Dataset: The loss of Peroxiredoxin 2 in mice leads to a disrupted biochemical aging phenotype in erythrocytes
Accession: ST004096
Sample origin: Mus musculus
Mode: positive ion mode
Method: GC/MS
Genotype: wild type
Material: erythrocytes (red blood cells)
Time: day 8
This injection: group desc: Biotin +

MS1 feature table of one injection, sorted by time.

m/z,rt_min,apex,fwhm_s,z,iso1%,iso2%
299.1,12.34,6.8e4,6,-,-,-
93.1,12.34,6.3e4,2,-,-,-
74.4,12.35,6.5e4,2,-,-,-
204.2,12.36,1.2e5,1,-,-,-
96.0,12.38,8.9e4,1,-,-,-
281.0,12.40,1.7e5,1,-,-,-
72.1,12.41,7.4e4,2,-,-,-
146.7,12.41,1.5e5,2,-,-,-
117.2,12.41,9.9e4,1,-,-,-
105.9,12.41,9.0e4,2,-,-,-
148.1,12.41,8.6e4,3,-,-,-
119.2,12.41,7.1e4,2,-,-,-
130.7,12.41,6.7e4,1,-,-,-
89.0,12.41,6.5e4,1,-,-,-
118.6,12.41,6.1e4,2,-,-,-
105.1,12.42,2.9e5,1,-,-,-
104.2,12.42,2.8e5,1,-,-,-
69.1,12.42,2.2e5,1,-,-,-
71.1,12.42,2.1e5,1,-,-,-
78.1,12.42,1.2e5,1,-,-,-
85.2,12.42,1.1e5,1,-,-,-
56.1,12.42,1.1e5,1,-,-,-
83.1,12.42,1.0e5,1,-,-,-
77.3,12.42,1.0e5,2,-,-,-
301.3,12.42,9.9e4,1,-,-,-
79.0,12.42,8.4e4,2,-,-,-
103.1,12.42,7.7e4,1,-,-,-
65.1,12.42,7.5e4,1,-,-,-
131.2,12.42,6.3e4,2,-,-,-
67.1,12.42,8.9e4,2,-,-,-
77.0,12.42,8.5e4,3,-,-,-
193.1,12.44,7.8e4,1,-,-,-
73.3,12.45,2.2e5,3,-,-,-
57.3,12.47,7.0e4,1,-,-,-
221.2,12.48,9.3e4,2,-,-,-
355.0,12.48,6.7e4,1,1,30,-
148.1,12.49,7.1e4,2,-,-,-
341.2,12.50,7.3e4,3,-,-,-
147.7,12.50,6.8e4,2,-,-,-
299.1,12.51,1.1e5,4,1,16,-
206.1,12.51,7.8e4,2,-,-,-
85.2,12.51,6.4e4,1,-,-,-
145.4,12.51,6.7e4,3,-,-,-
96.1,12.51,6.6e4,3,-,-,-
204.3,12.51,6.5e4,1,-,-,-
281.2,12.52,1.6e5,7,-,-,-
72.5,12.52,7.8e4,3,-,-,-
217.3,12.52,6.1e4,2,-,-,-
282.2,12.54,8.1e4,1,-,-,-
93.2,12.55,7.0e4,2,-,-,-
149.2,12.55,6.8e4,2,-,-,-
97.0,12.57,6.1e4,1,-,-,-
265.3,12.58,6.2e4,1,-,-,-
221.3,12.58,6.2e4,1,-,-,-
69.2,12.58,1.4e5,2,-,-,-
55.1,12.58,1.2e5,3,-,-,-
57.3,12.58,7.8e4,1,-,-,-
387.2,12.58,6.7e4,1,-,-,-
95.1,12.58,6.5e4,3,-,-,-
204.3,12.58,1.6e5,2,-,-,-
205.3,12.58,7.5e4,2,-,-,-
217.2,12.58,6.3e4,2,-,-,-
109.3,12.58,6.1e4,2,-,-,-
133.1,12.59,9.5e4,5,-,-,-
75.0,12.60,2.7e5,3,-,-,-
80.1,12.60,1.3e5,1,-,-,-
91.1,12.60,1.2e5,1,-,-,-
74.1,12.60,9.2e4,5,-,-,-
341.2,12.60,8.8e4,1,-,-,-
96.0,12.60,8.1e4,3,-,-,-
118.9,12.60,6.9e4,2,-,-,-
150.3,12.60,6.6e4,2,-,-,-
79.1,12.60,1.9e5,2,-,-,-
67.1,12.60,1.4e5,1,-,-,-
93.2,12.60,1.3e5,1,-,-,-
117.2,12.60,1.2e5,1,-,-,-
128.9,12.60,8.5e4,2,-,-,-
77.1,12.60,7.4e4,3,-,-,-
105.9,12.60,6.5e4,2,-,-,-
105.2,12.60,6.4e4,2,-,-,-
78.0,12.60,6.4e4,1,-,-,-
267.2,12.61,6.3e4,3,-,-,-
148.1,12.61,8.7e4,3,-,-,-
66.2,12.61,6.6e4,2,-,-,-
96.1,12.63,1.0e5,1,-,-,-
311.3,12.63,6.4e4,1,-,-,-
341.1,12.63,8.2e4,1,-,-,-
206.3,12.63,1.1e5,4,-,-,-
132.8,12.63,1.0e5,3,-,-,-
146.5,12.64,1.3e5,3,-,-,-
96.1,12.66,8.2e4,1,-,-,-
74.6,12.66,9.9e4,1,-,-,-
55.1,12.66,7.4e4,2,-,-,-
72.3,12.68,9.5e4,1,-,-,-
91.0,12.68,6.7e4,1,-,-,-
282.0,12.68,6.1e4,3,-,-,-
299.0,12.68,1.1e5,2,-,-,-
221.1,12.69,7.2e4,2,-,-,-
282.4,12.69,6.5e4,2,-,-,-
205.2,12.70,6.4e4,1,-,-,-
146.4,12.71,6.5e4,3,-,-,-
318.2,12.72,1.1e5,1,-,-,-
191.1,12.72,1.0e5,5,-,-,-
299.3,12.72,8.8e4,3,-,-,-
133.2,12.73,7.2e4,2,-,-,-
193.2,12.73,8.7e4,2,-,-,-
132.9,12.73,7.6e4,6,-,-,-
148.1,12.74,7.7e4,1,-,-,-
69.1,12.74,6.3e4,7,-,-,-
77.1,12.75,7.3e4,3,-,-,-
206.0,12.76,6.5e4,5,-,-,-
193.2,12.77,7.6e4,2,-,-,-
93.1,12.77,6.8e4,4,-,-,-
72.1,12.78,6.7e4,2,-,-,-
191.1,12.78,9.9e4,3,-,-,-
96.2,12.82,8.3e4,1,-,-,-
146.3,12.82,6.5e4,2,-,-,-
132.8,12.83,7.2e4,2,-,-,-
55.2,12.85,7.8e4,1,-,-,-
191.2,12.87,1.4e5,2,-,-,-
146.5,12.87,6.7e4,2,-,-,-
193.1,12.87,6.3e4,1,-,-,-
206.4,12.88,1.4e5,3,-,-,-
133.1,12.88,1.1e5,1,-,-,-
221.3,12.88,7.5e4,3,-,-,-
341.1,12.89,8.6e4,3,-,-,-
148.1,12.90,6.2e4,2,-,-,-
149.2,12.93,8.1e4,1,-,-,-
205.4,12.98,8.2e4,1,-,-,-
281.7,12.98,6.1e4,1,-,-,-
72.3,12.99,1.1e5,3,-,-,-
93.1,12.99,7.6e4,2,-,-,-
190.8,13.00,9.4e4,1,-,-,-
58.1,13.00,7.1e4,1,-,-,-
283.2,13.00,6.3e4,2,-,-,-
209.4,13.01,8.2e4,2,-,-,-
93.1,13.02,6.3e4,3,-,-,-
280.5,13.02,9.4e4,3,-,-,-
221.1,13.03,6.7e4,2,-,-,-
86.1,13.05,7.2e4,2,-,-,-
193.0,13.05,6.5e4,4,-,-,-
191.0,13.06,1.1e5,3,-,-,-
148.0,13.06,8.8e4,2,-,-,-
96.1,13.06,7.6e4,8,-,-,-
71.0,13.07,2.5e5,1,-,-,-
119.1,13.07,1.9e5,1,-,-,-
117.0,13.07,1.5e5,1,-,-,-
71.4,13.07,1.3e5,2,-,-,-
72.3,13.07,1.1e5,3,-,-,-
85.1,13.07,1.1e5,1,-,-,-
134.2,13.07,1.1e5,1,-,-,-
78.1,13.07,1.0e5,2,-,-,-
89.1,13.07,8.1e4,2,-,-,-
54.3,13.07,7.3e4,1,-,-,-
67.2,13.07,6.8e4,2,-,-,-
97.1,13.07,6.8e4,2,-,-,-
82.5,13.07,6.6e4,2,-,-,-
69.1,13.08,1.7e5,1,-,-,-
77.0,13.08,1.5e5,1,-,-,-
70.2,13.08,9.6e4,1,-,-,-
74.1,13.08,9.3e4,2,-,-,-
132.2,13.08,9.2e4,1,-,-,-
106.1,13.08,9.1e4,1,-,-,-
65.0,13.08,9.0e4,1,-,-,-
103.4,13.08,7.7e4,1,-,-,-
299.1,13.08,7.2e4,6,-,-,-
146.0,13.08,6.8e4,3,-,-,-
89.7,13.08,6.8e4,2,-,-,-
56.1,13.08,6.7e4,1,-,-,-
206.4,13.09,1.6e5,2,-,-,-
205.4,13.09,6.6e4,1,-,-,-
193.3,13.10,6.5e4,1,-,-,-
372.1,13.10,6.3e4,1,-,-,-
135.0,13.10,7.1e4,2,-,-,-
149.0,13.12,2.1e5,1,1,16,-
70.2,13.12,7.0e4,2,-,-,-
342.1,13.12,6.9e4,1,-,-,-
282.0,13.12,6.6e4,2,-,-,-
149.3,13.12,9.7e4,2,-,-,-
282.2,13.12,8.1e4,3,-,-,-
148.1,13.12,7.2e4,5,-,-,-
192.3,13.12,6.4e4,3,-,-,-
341.0,13.14,1.1e5,3,-,-,-
96.2,13.14,1.3e5,2,-,-,-
133.2,13.15,1.0e5,4,-,-,-
341.2,13.16,1.2e5,1,-,-,-
326.6,13.17,7.6e4,3,-,-,-
95.5,13.17,6.8e4,3,-,-,-
299.3,13.17,6.2e4,1,-,-,-
221.1,13.17,9.9e4,2,-,-,-
77.1,13.18,8.9e4,3,-,-,-
146.5,13.18,6.2e4,3,-,-,-
206.3,13.19,1.1e5,3,-,-,-
282.2,13.19,1.1e5,3,-,-,-
283.2,13.19,7.2e4,2,-,-,-
267.1,13.20,9.8e4,1,-,-,-
133.0,13.20,9.9e4,2,-,-,-
325.1,13.21,6.4e4,3,-,-,-
74.1,13.22,9.2e4,4,-,-,-
281.8,13.23,6.1e4,2,-,-,-
